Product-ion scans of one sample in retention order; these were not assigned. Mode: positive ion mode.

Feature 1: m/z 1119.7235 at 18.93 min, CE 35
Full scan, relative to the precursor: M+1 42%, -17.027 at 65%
TOP, > 70 %: 609.594,1032.252 | HIGH, 30–70 %: 748.762,962.026,1038.787 | MID, 10–30 %: 876.278 | LOW, ≤ 10 %: 511.308

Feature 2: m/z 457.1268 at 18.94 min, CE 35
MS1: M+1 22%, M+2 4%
TOP, > 70 %: 295.084 | HIGH, 30–70 %: 439.038 | MID, 10–30 %: 337.094,361.122,403.061,421.026 | LOW, ≤ 10 %: 277.169,319.064,373.102,385.098

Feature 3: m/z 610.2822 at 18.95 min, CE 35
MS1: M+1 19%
TOP, > 70 %: 397.223,448.235 | HIGH, 30–70 %: 398.261,449.292 | MID, 10–30 %: 195.143,365.192,436.287,577.292 | LOW, ≤ 10 %: 236.225,366.219,368.179,369.179,437.266,578.341,592.271

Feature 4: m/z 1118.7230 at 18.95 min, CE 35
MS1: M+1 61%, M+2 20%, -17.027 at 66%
TOP, > 70 %: 956.100

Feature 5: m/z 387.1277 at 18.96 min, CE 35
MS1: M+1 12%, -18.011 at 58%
TOP, > 70 %: 369.025 | LOW, ≤ 10 %: 207.158

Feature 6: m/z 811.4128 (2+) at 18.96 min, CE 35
TOP, > 70 %: 736.609 | HIGH, 30–70 %: 680.135 | MID, 10–30 %: 722.627,737.469,788.148,1164.542,1165.605 | LOW, ≤ 10 %: 665.884,666.548,680.976,727.613,788.955,793.578,801.731,1065.428,1066.455,1221.555,1222.605

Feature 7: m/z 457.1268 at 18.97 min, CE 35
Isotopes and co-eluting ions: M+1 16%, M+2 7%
TOP, > 70 %: 295.061 | HIGH, 30–70 %: 439.098 | MID, 10–30 %: 337.079,361.077,403.108 | LOW, ≤ 10 %: 277.114,319.165,373.135,421.056,438.479

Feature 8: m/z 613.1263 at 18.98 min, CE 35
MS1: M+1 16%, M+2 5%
TOP, > 70 %: 410.075 | LOW, ≤ 10 %: 451.394

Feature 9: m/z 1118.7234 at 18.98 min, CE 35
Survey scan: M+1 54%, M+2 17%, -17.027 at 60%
TOP, > 70 %: 1093.280 | HIGH, 30–70 %: 915.292,924.452 | MID, 10–30 %: 956.140,997.518,1038.491

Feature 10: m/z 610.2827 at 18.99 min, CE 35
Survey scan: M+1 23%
TOP, > 70 %: 397.292,448.182 | HIGH, 30–70 %: 449.215 | MID, 10–30 %: 195.180,365.249,368.179,398.288,436.104,577.301 | LOW, ≤ 10 %: 236.278,366.233,437.190,578.291,592.216

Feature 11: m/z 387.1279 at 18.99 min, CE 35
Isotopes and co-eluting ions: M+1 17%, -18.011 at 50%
TOP, > 70 %: 369.037

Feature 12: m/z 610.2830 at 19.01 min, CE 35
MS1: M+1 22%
TOP, > 70 %: 397.274,448.196 | HIGH, 30–70 %: 398.350,449.218 | MID, 10–30 %: 195.169,368.153,436.199,577.268,578.253 | LOW, ≤ 10 %: 224.218,236.141,365.197,366.268,369.218,437.261,592.281

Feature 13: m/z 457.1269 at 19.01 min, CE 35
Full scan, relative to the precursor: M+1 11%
TOP, > 70 %: 295.018 | HIGH, 30–70 %: 439.017 | MID, 10–30 %: 337.121,361.098,403.104 | LOW, ≤ 10 %: 277.181,319.099,373.165,385.250,411.029,421.011

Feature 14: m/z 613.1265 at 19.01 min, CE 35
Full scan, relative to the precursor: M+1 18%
TOP, > 70 %: 409.972 | LOW, ≤ 10 %: 399.271,400.204,448.197,450.357,451.340,569.199,580.177

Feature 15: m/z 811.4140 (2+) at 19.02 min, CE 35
TOP, > 70 %: 736.712 | HIGH, 30–70 %: 680.458,737.505 | MID, 10–30 %: 666.260,679.782,722.778,788.250,1165.504 | LOW, ≤ 10 %: 681.358,728.022,788.927,793.619,1065.485,1066.517,1164.468,1166.525,1221.590,1222.588

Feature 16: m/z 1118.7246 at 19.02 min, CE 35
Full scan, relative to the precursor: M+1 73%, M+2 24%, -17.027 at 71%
TOP, > 70 %: 1032.446 | MID, 10–30 %: 969.132

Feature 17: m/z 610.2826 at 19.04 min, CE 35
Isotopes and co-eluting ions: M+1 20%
TOP, > 70 %: 397.240,448.223 | MID, 10–30 %: 195.147,365.207,368.195,398.224,436.160,449.227,577.265,578.338 | LOW, ≤ 10 %: 236.195,366.229,434.246,591.256,592.225

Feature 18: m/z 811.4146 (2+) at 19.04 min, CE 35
TOP, > 70 %: 736.623 | HIGH, 30–70 %: 680.118 | MID, 10–30 %: 666.166,680.967,723.131,737.454,788.099,1164.483,1165.511 | LOW, ≤ 10 %: 722.387,727.725,793.247,794.043,801.742,1065.469,1066.525,1221.580,1222.651

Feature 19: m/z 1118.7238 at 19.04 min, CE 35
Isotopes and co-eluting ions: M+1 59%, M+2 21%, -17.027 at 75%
TOP, > 70 %: 999.138,1103.868

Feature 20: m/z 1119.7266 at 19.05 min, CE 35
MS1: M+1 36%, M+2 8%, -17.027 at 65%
TOP, > 70 %: 609.117,670.106,899.341,1021.994 | HIGH, 30–70 %: 744.205,849.249,1061.755,1091.236 | MID, 10–30 %: 920.627

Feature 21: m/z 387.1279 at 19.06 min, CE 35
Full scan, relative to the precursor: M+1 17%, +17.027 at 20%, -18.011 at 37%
TOP, > 70 %: 369.025 | LOW, ≤ 10 %: 207.168,342.288,346.045

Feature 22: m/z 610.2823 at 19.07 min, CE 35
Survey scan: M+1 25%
TOP, > 70 %: 397.232,448.240 | MID, 10–30 %: 195.103,368.184,398.325,436.122,449.239,577.300,578.278 | LOW, ≤ 10 %: 224.188,236.104,365.250,366.173,437.282,592.336

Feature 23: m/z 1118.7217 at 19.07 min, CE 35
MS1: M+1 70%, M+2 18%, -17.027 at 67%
TOP, > 70 %: 1043.017 | HIGH, 30–70 %: 987.390,1010.847

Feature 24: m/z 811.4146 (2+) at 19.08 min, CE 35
TOP, > 70 %: 737.136 | HIGH, 30–70 %: 680.157,736.427 | MID, 10–30 %: 666.173,680.998,722.733,788.312,1164.572,1165.554 | LOW, ≤ 10 %: 723.531,728.081,788.991,793.149,794.045,802.086,1065.490,1066.482,1222.577

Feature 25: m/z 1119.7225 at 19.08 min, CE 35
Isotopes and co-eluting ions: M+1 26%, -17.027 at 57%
TOP, > 70 %: 700.217,969.493,1099.705 | HIGH, 30–70 %: 866.010,962.939,1061.740

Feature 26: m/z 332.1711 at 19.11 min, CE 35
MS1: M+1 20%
TOP, > 70 %: 258.165 | HIGH, 30–70 %: 144.174,172.171,189.160,315.131 | MID, 10–30 %: 301.179,314.262 | LOW, ≤ 10 %: 158.181,240.139,259.215

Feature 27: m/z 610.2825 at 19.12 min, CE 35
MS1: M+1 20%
TOP, > 70 %: 397.282,448.227 | MID, 10–30 %: 195.086,365.250,368.191,398.253,436.052,449.245,577.271,578.366 | LOW, ≤ 10 %: 236.257,366.214,369.265,437.149

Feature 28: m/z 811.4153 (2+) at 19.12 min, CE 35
TOP, > 70 %: 737.033 | HIGH, 30–70 %: 680.143,736.385 | MID, 10–30 %: 666.287,680.897,722.733,788.449,1164.586,1165.523 | LOW, ≤ 10 %: 723.531,728.116,737.916,793.330,794.138,1066.506,1166.609,1221.641,1222.621

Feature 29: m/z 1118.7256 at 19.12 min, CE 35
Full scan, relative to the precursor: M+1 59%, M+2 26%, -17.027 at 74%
TOP, > 70 %: 1064.843,1078.949 | HIGH, 30–70 %: 1097.921,1104.927 | MID, 10–30 %: 667.666

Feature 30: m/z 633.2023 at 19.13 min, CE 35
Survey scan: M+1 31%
TOP, > 70 %: 471.099 | HIGH, 30–70 %: 309.009 | MID, 10–30 %: 291.013 | LOW, ≤ 10 %: 308.377,453.070

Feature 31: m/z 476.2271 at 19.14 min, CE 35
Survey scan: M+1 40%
TOP, > 70 %: 417.113 | HIGH, 30–70 %: 221.163

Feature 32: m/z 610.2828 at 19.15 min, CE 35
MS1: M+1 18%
TOP, > 70 %: 397.220,448.203 | HIGH, 30–70 %: 398.236 | MID, 10–30 %: 195.043,365.218,368.247,436.214,449.276,577.292,578.332 | LOW, ≤ 10 %: 224.225,236.159,366.286,437.269,592.183

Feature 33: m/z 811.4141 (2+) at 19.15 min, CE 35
TOP, > 70 %: 680.049,736.322,736.997 | MID, 10–30 %: 666.115,681.005,722.672,788.178,793.972,1164.521,1165.586 | LOW, ≤ 10 %: 666.843,789.049,793.115,801.729,1065.434,1066.525,1221.592,1222.539

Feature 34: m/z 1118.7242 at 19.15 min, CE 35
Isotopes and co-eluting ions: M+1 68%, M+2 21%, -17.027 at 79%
TOP, > 70 %: 1055.575 | HIGH, 30–70 %: 1043.487,1101.447 | MID, 10–30 %: 937.133,1059.779

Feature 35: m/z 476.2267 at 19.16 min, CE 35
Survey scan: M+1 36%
TOP, > 70 %: 417.082 | HIGH, 30–70 %: 221.118

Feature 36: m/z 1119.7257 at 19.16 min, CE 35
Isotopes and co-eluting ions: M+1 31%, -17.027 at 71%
TOP, > 70 %: 439.089,895.193,1086.513 | HIGH, 30–70 %: 957.563,1058.470

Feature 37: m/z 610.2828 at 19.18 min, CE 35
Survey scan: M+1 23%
TOP, > 70 %: 397.273,448.279 | MID, 10–30 %: 195.085,365.258,398.275,436.042,449.278,577.321,578.308 | LOW, ≤ 10 %: 236.207,366.251,368.287,437.293,592.350

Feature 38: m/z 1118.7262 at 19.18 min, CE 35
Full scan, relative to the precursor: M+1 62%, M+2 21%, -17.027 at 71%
TOP, > 70 %: 1072.113 | HIGH, 30–70 %: 682.566,728.911,874.287

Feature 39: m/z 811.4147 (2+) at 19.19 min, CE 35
TOP, > 70 %: 736.636 | HIGH, 30–70 %: 680.100 | MID, 10–30 %: 681.003,722.636,737.491,788.156,1164.516,1165.525 | LOW, ≤ 10 %: 665.774,666.430,727.753,793.643,801.720,994.331,1065.494,1066.530,1221.534,1222.616

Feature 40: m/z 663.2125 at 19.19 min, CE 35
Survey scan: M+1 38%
TOP, > 70 %: 338.998,501.037 | HIGH, 30–70 %: 321.078 | LOW, ≤ 10 %: 500.407

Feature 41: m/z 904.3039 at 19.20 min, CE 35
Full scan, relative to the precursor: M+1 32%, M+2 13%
TOP, > 70 %: 822.568,833.472,837.377 | HIGH, 30–70 %: 500.186,528.729,663.113,767.481,885.896 | MID, 10–30 %: 609.031,682.170,775.028,884.912

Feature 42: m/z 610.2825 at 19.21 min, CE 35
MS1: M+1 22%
TOP, > 70 %: 397.251,448.217 | MID, 10–30 %: 195.084,365.293,368.237,398.283,436.141,449.276,577.295 | LOW, ≤ 10 %: 224.201,236.179,366.338,578.319,592.275

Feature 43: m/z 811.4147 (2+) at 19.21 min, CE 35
TOP, > 70 %: 736.649 | HIGH, 30–70 %: 680.154 | MID, 10–30 %: 666.168,737.474,788.238,1164.570,1165.606 | LOW, ≤ 10 %: 681.027,722.665,728.485,788.977,793.102,794.047,801.840,1065.485,1066.514,1221.607,1222.517

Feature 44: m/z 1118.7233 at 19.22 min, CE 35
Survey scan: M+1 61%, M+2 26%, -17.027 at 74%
TOP, > 70 %: 1100.426 | HIGH, 30–70 %: 644.023,976.170 | MID, 10–30 %: 1077.683

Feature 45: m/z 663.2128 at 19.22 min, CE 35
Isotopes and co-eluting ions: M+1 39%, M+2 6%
TOP, > 70 %: 339.072,500.981 | HIGH, 30–70 %: 321.089 | LOW, ≤ 10 %: 195.064,261.121,482.716

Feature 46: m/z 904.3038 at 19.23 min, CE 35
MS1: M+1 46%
TOP, > 70 %: 570.648,823.233 | HIGH, 30–70 %: 857.997,881.184 | MID, 10–30 %: 648.581,775.206,844.910 | LOW, ≤ 10 %: 306.954,698.611

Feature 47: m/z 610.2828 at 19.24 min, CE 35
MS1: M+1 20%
TOP, > 70 %: 397.221,448.223 | MID, 10–30 %: 195.070,365.235,368.220,398.244,436.080,449.248,577.320 | LOW, ≤ 10 %: 236.243,366.291,434.205,437.254,578.327

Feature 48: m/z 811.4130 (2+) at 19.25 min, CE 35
TOP, > 70 %: 736.733 | HIGH, 30–70 %: 680.172,737.462 | MID, 10–30 %: 666.204,681.024,722.768,788.526,793.848,1164.512,1165.517 | LOW, ≤ 10 %: 723.380,728.086,995.473,1065.437,1066.449,1166.545,1221.598,1222.623

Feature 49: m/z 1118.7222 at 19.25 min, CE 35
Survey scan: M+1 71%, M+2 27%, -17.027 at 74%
TOP, > 70 %: 547.132,1037.036,1074.467 | HIGH, 30–70 %: 698.284 | MID, 10–30 %: 427.764

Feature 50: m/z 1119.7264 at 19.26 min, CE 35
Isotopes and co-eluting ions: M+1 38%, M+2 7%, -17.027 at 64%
TOP, > 70 %: 1037.703,1095.307 | MID, 10–30 %: 873.136,896.282,1055.531,1101.532 | LOW, ≤ 10 %: 925.116

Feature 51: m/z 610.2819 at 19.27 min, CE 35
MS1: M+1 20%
TOP, > 70 %: 397.265,448.258 | MID, 10–30 %: 195.097,365.241,368.157,398.241,436.108,449.224,577.327 | LOW, ≤ 10 %: 236.136,366.250,369.102,434.250,578.304,592.271

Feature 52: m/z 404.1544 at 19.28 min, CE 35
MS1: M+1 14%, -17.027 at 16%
TOP, > 70 %: 386.391 | HIGH, 30–70 %: 259.933,328.971,358.048,362.338,372.389,387.134,389.092 | MID, 10–30 %: 195.243,203.239,225.198,241.812,257.021,268.988,279.210,341.903,360.251,371.722

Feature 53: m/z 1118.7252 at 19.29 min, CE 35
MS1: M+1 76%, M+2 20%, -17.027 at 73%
TOP, > 70 %: 660.271,942.325 | HIGH, 30–70 %: 728.474,962.370,985.489,1053.357 | MID, 10–30 %: 667.473

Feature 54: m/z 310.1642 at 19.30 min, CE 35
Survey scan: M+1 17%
TOP, > 70 %: 251.110

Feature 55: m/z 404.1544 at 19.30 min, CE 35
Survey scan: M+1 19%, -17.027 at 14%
TOP, > 70 %: 360.156,386.005 | HIGH, 30–70 %: 322.242,347.176 | MID, 10–30 %: 225.054,302.360,312.313,373.390,387.424,389.312,396.231 | LOW, ≤ 10 %: 307.997,341.842

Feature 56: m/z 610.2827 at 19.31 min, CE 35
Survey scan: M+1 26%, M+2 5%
TOP, > 70 %: 397.237,448.254 | HIGH, 30–70 %: 398.226,449.234 | MID, 10–30 %: 195.076,365.210,368.183,436.237,577.315,578.357 | LOW, ≤ 10 %: 174.126,236.202,366.243,437.172,592.187

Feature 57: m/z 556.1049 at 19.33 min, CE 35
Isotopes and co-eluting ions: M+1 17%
TOP, > 70 %: 409.976 | LOW, ≤ 10 %: 162.184

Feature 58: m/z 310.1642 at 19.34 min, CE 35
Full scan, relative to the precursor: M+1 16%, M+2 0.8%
TOP, > 70 %: 251.081

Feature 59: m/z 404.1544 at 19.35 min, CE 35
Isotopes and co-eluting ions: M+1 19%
TOP, > 70 %: 386.200 | HIGH, 30–70 %: 225.093,375.745,389.175 | MID, 10–30 %: 279.057,282.305,296.127,303.004,326.309,346.148,361.311,363.150,371.995,377.077,378.969,385.423,396.107 | LOW, ≤ 10 %: 331.740

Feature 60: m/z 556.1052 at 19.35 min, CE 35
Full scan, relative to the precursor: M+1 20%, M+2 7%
TOP, > 70 %: 410.067 | LOW, ≤ 10 %: 161.997

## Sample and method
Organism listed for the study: Brassica oleracea var. capitata
Acquired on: LTQ-FT (Thermo Fisher Scientific)
Run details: tissue: leaf; cultivar: T-767; organism: Brassica oleracea var. capitata
Data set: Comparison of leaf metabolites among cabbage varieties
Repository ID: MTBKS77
